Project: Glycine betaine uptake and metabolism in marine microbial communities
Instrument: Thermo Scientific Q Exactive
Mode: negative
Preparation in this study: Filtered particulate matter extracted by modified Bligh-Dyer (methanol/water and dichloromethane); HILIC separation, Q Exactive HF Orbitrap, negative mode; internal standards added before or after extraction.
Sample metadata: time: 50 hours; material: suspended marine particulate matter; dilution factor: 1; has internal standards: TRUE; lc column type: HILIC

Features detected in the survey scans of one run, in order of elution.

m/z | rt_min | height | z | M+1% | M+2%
165.077 | 5.09 | 1.2e5 | - | - | -
125.034 | 5.10 | 1.6e5 | - | - | -
194.905 | 5.12 | 3.4e5 | - | - | -
95.983 | 5.12 | 1.7e5 | - | - | -
227.917 | 5.12 | 1.3e5 | - | - | -
99.925 | 5.12 | 9.9e4 | - | - | -
121.051 | 5.15 | 7.8e5 | - | - | -
133.051 | 5.15 | 6.6e5 | - | - | -
111.055 | 5.15 | 5.1e5 | - | - | -
177.077 | 5.15 | 4.5e5 | - | - | -
135.067 | 5.15 | 4.0e5 | - | - | -
149.046 | 5.15 | 2.7e5 | - | - | -
97.040 | 5.15 | 2.3e5 | - | - | -
60.870 | 5.16 | 8.0e5 | - | - | -
227.201 | 5.18 | 1.5e5 | - | - | -
76.969 | 5.20 | 3.7e5 | - | - | -
89.023 | 5.21 | 5.0e5 | - | - | -
261.096 | 5.23 | 3.9e5 | - | - | -
137.939 | 5.23 | 9.4e4 | - | - | -
145.051 | 5.24 | 7.9e5 | - | - | -
114.935 | 5.24 | 5.7e5 | - | - | -
96.959 | 5.24 | 2.5e5 | - | - | -
560.876 | 5.24 | 2.4e5 | - | - | -
188.939 | 5.24 | 1.8e5 | - | - | -
116.933 | 5.26 | 4.1e5 | - | - | -
92.049 | 5.27 | 1.6e5 | - | - | -
141.000 | 5.27 | 1.0e5 | - | - | -
65.013 | 5.35 | 9.2e5 | - | - | -
163.062 | 5.35 | 8.0e5 | - | - | -
136.050 | 5.35 | 6.9e5 | - | - | -
131.035 | 5.35 | 6.6e5 | - | - | -
123.055 | 5.35 | 6.3e5 | - | - | -
159.067 | 5.35 | 6.2e5 | - | - | -
134.035 | 5.35 | 6.1e5 | - | - | -
186.078 | 5.35 | 6.1e5 | - | - | -
157.051 | 5.35 | 5.8e5 | - | - | -
133.051 | 5.35 | 5.8e5 | - | - | -
147.067 | 5.35 | 5.3e5 | - | - | -
105.045 | 5.35 | 5.3e5 | - | - | -
148.051 | 5.35 | 5.2e5 | - | - | -
